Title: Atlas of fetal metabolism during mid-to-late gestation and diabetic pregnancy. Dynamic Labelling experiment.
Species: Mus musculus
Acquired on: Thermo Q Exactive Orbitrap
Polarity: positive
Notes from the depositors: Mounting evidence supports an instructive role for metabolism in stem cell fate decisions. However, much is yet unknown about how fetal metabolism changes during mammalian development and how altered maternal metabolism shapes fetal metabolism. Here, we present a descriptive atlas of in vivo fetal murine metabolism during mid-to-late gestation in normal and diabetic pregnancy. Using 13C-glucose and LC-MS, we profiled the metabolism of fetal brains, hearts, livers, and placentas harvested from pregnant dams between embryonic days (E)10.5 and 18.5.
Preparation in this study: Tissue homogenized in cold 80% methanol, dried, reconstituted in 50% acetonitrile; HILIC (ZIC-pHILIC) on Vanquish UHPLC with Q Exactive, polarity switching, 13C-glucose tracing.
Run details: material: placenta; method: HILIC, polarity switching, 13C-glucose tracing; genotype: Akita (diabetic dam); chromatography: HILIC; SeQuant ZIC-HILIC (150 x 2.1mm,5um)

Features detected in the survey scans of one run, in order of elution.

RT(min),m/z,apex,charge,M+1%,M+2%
8.34,798.6794,8.8e3,-,-,-
8.34,976.2770,7.6e3,-,-,-
8.34,113.1185,4.9e3,-,-,-
8.39,175.0821,5.1e4,-,-,-
8.39,137.0454,5.0e4,-,-,-
8.39,305.9478,2.6e4,-,-,-
8.39,349.0528,2.0e4,-,-,-
8.39,799.0440,1.9e4,-,-,-
8.39,732.2897,1.8e4,3,88,-
8.39,180.0867,1.6e4,-,-,-
8.39,535.1443,1.6e4,-,-,-
8.39,357.0539,1.3e4,-,-,-
8.39,465.0761,1.2e4,-,-,-
8.39,810.4129,8.2e3,-,-,-
8.39,878.7471,7.9e3,-,-,-
8.39,321.9215,7.6e3,-,-,-
8.39,425.9059,7.4e3,-,-,-
8.39,810.7768,7.2e3,-,-,-
8.39,371.0343,5.0e3,-,-,-
8.45,283.9661,2.9e4,-,-,-
8.45,372.1885,2.4e4,-,-,-
8.45,401.9162,1.3e4,-,-,-
8.45,878.8491,1.2e4,-,-,-
8.45,403.9244,1.1e4,-,-,-
8.45,397.1440,9.7e3,-,-,-
8.45,810.6865,9.4e3,-,-,-
8.45,423.8980,9.4e3,-,-,-
8.45,337.1517,8.6e3,-,-,-
8.45,321.9504,8.5e3,-,-,-
8.45,263.0862,6.5e3,-,-,-
8.45,146.0266,4.6e3,-,-,-
8.45,94.0653,4.4e3,-,-,-
8.50,152.0701,3.0e4,-,-,-
8.50,147.1123,2.9e4,-,-,-
8.50,176.9610,2.6e4,-,-,-
8.50,110.0601,2.2e4,-,-,-
8.50,234.1436,2.0e4,-,-,-
8.50,191.0656,2.0e4,-,-,-
8.50,298.1359,2.0e4,-,-,-
8.50,134.0445,1.8e4,-,-,-
8.50,158.9215,1.7e4,-,-,-
8.50,748.2944,1.4e4,-,-,-
8.50,240.9241,1.2e4,-,-,-
8.50,99.0442,8.7e3,-,-,-
8.50,198.0755,7.2e3,-,-,-
8.50,160.0600,6.8e3,-,-,-
8.50,151.0693,6.4e3,-,-,-
8.50,183.9741,4.9e3,-,-,-
8.50,381.9421,4.2e3,-,-,-
8.56,346.0394,5.4e4,1,11,-
8.56,109.0285,4.7e4,-,-,-
8.56,562.1523,4.7e4,1,20,-
8.56,380.8562,2.1e4,-,-,-
8.56,810.5044,1.3e4,-,-,-
8.56,278.8795,1.2e4,-,-,-
8.56,278.9087,1.0e4,-,-,-
8.56,115.0485,9.8e3,-,-,-
8.56,368.0210,9.4e3,-,-,-
8.56,482.1958,9.2e3,-,-,-
8.56,244.8952,8.7e3,-,-,-
8.56,110.0318,8.2e3,-,-,-
8.56,402.8382,7.5e3,-,-,-
8.56,121.9660,6.7e3,-,-,-
8.56,101.1155,6.3e3,-,-,-
8.56,289.0377,6.0e3,-,-,-
8.62,262.9058,5.3e4,-,-,-
8.62,283.0177,5.0e4,1,17,-
8.62,293.0832,2.3e4,-,-,-
8.62,377.1440,1.9e4,-,-,-
8.62,382.8639,1.8e4,-,-,-
8.62,231.0102,1.4e4,-,-,-
8.62,300.8903,1.3e4,-,-,-
8.62,561.1947,1.2e4,-,-,-
8.62,584.1341,9.3e3,-,-,-
8.62,286.0277,9.1e3,-,-,-
8.62,198.9429,8.3e3,-,-,-
8.62,398.8377,7.3e3,-,-,-
8.62,298.9917,4.7e3,-,-,-
8.67,631.1468,3.7e4,-,-,-
8.67,178.9920,2.1e4,-,-,-
8.67,323.1798,2.0e4,-,-,-
8.67,204.1335,2.0e4,-,-,-
8.67,304.9995,1.3e4,-,-,-
8.67,653.1283,1.2e4,-,-,-
8.67,220.0571,1.1e4,-,-,-
8.67,322.8720,8.8e3,-,-,-
8.67,249.0456,6.6e3,-,-,-
8.67,256.0741,6.1e3,-,-,-
8.67,114.1276,4.4e3,-,-,-
8.67,219.0468,4.1e3,-,-,-
8.73,506.0964,7.4e4,1,19,-
8.73,290.1444,1.8e4,-,-,-
8.73,112.1081,1.7e4,-,-,-
8.73,222.0145,1.5e4,-,-,-
8.73,310.1118,1.5e4,-,-,-
8.73,354.0343,8.3e3,-,-,-
8.73,246.0356,8.3e3,-,-,-
8.73,223.0180,6.9e3,-,-,-
8.73,187.1071,4.1e3,-,-,-
8.73,135.1165,4.0e3,-,-,-
8.78,219.0044,7.9e4,-,-,-
8.78,232.1396,7.1e4,-,-,-
8.78,273.0357,3.8e4,1,22,-
8.78,313.0280,3.5e4,1,24,-
8.78,261.1199,3.0e4,-,-,-
8.78,237.0147,2.7e4,-,-,-
8.78,219.0258,2.6e4,-,-,-
8.78,220.0076,2.2e4,-,-,-
8.78,181.0077,1.8e4,-,-,-
8.78,180.9034,1.6e4,-,-,-
8.78,140.9943,1.5e4,-,-,-
8.78,221.0111,1.4e4,-,-,-
8.78,323.0099,1.3e4,-,-,-
8.78,528.0781,1.2e4,-,-,-
8.78,284.8875,1.2e4,-,-,-
8.78,139.0385,1.2e4,-,-,-
8.78,708.2519,1.2e4,-,-,-
8.78,285.1197,1.0e4,-,-,-
8.78,274.9738,9.4e3,-,-,-
8.78,522.0698,9.2e3,-,-,-
8.78,335.0097,9.0e3,-,-,-
8.78,329.0035,6.2e3,-,-,-
8.78,234.0640,6.0e3,-,-,-
8.78,471.2164,4.3e3,-,-,-
8.78,406.2011,4.2e3,-,-,-
8.78,153.1017,4.2e3,-,-,-
8.78,401.1493,4.1e3,-,-,-
8.84,262.1497,3.5e4,-,-,-
8.84,265.0072,1.5e4,-,-,-
8.84,252.9917,1.3e4,-,-,-
8.84,85.0287,1.2e4,-,-,-
8.84,216.0656,1.0e4,-,-,-
8.84,116.1433,1.0e4,-,-,-
8.84,260.0518,8.9e3,-,-,-
8.84,505.1738,6.8e3,-,-,-
8.84,346.1226,6.6e3,-,-,-
8.84,198.1231,3.8e3,-,-,-
8.90,522.2005,7.7e4,1,24,6
8.90,325.1114,6.0e4,1,13,-
8.90,487.1634,2.2e4,1,20,-
8.90,303.0462,1.4e4,-,-,-
8.90,286.9890,1.3e4,-,-,-
8.90,83.0859,1.0e4,-,-,-
8.90,647.1143,7.9e3,-,-,-
8.90,140.1066,3.8e3,-,-,-
8.96,589.0418,6.8e4,1,24,-
8.96,422.0340,5.6e4,-,-,-
8.96,611.0234,4.3e4,1,26,-
8.96,730.2342,2.5e4,1,31,-
8.96,567.0599,1.6e4,-,-,-
8.96,543.1299,1.5e4,-,-,-
8.96,590.1063,1.5e4,-,-,-
8.96,274.9701,1.4e4,-,-,-
8.96,587.0962,1.4e4,-,-,-
8.96,428.0773,1.4e4,-,-,-
8.96,592.0514,1.1e4,-,-,-
8.96,738.2414,9.3e3,-,-,-
8.96,235.1686,4.4e3,-,-,-
8.96,238.1790,3.5e3,-,-,-
9.01,471.0570,2.8e4,-,-,-
9.01,298.0513,2.4e4,-,-,-
9.01,706.0810,2.0e4,-,-,-
9.01,465.0487,1.8e4,-,-,-
9.01,706.2230,1.6e4,-,-,-
9.01,617.8203,1.5e4,2,71,-
9.01,633.0047,1.3e4,-,-,-
9.01,292.9808,1.2e4,-,-,-
9.01,212.1080,1.2e4,-,-,-
9.01,201.0978,1.2e4,-,-,-
9.01,595.0617,1.1e4,-,-,-
9.01,307.0316,8.3e3,-,-,-
9.01,319.1599,6.4e3,-,-,-
9.01,212.1115,6.1e3,-,-,-
9.01,617.0437,6.0e3,-,-,-
9.01,306.8695,5.7e3,-,-,-
9.01,234.0884,5.3e3,-,-,-
9.01,191.1635,3.3e3,-,-,-
9.08,102.1278,2.5e4,-,-,-
9.08,351.1859,2.5e4,-,-,-
9.08,617.9457,2.4e4,-,-,-
9.08,251.0535,2.2e4,-,-,-
9.08,618.0713,2.1e4,-,-,-
9.08,618.1967,1.6e4,-,-,-
9.08,706.3652,1.3e4,-,-,-
9.08,705.9363,1.2e4,-,-,-
9.08,116.1068,1.1e4,-,-,-
9.08,823.7589,9.3e3,-,-,-
9.08,617.6937,7.5e3,-,-,-
9.08,987.9086,4.9e3,-,-,-
9.08,81.0702,4.5e3,-,-,-
9.08,137.1321,4.4e3,-,-,-
9.13,289.1607,2.7e4,-,-,-
9.13,538.0808,1.7e4,-,-,-
9.13,492.2390,1.6e4,-,-,-
9.13,430.0089,1.5e4,-,-,-
9.13,506.0040,1.5e4,-,-,-
9.13,112.1080,1.3e4,-,-,-
9.13,402.0194,1.2e4,-,-,-
9.19,408.0272,5.0e4,-,-,-
9.19,243.0730,4.7e4,-,-,-
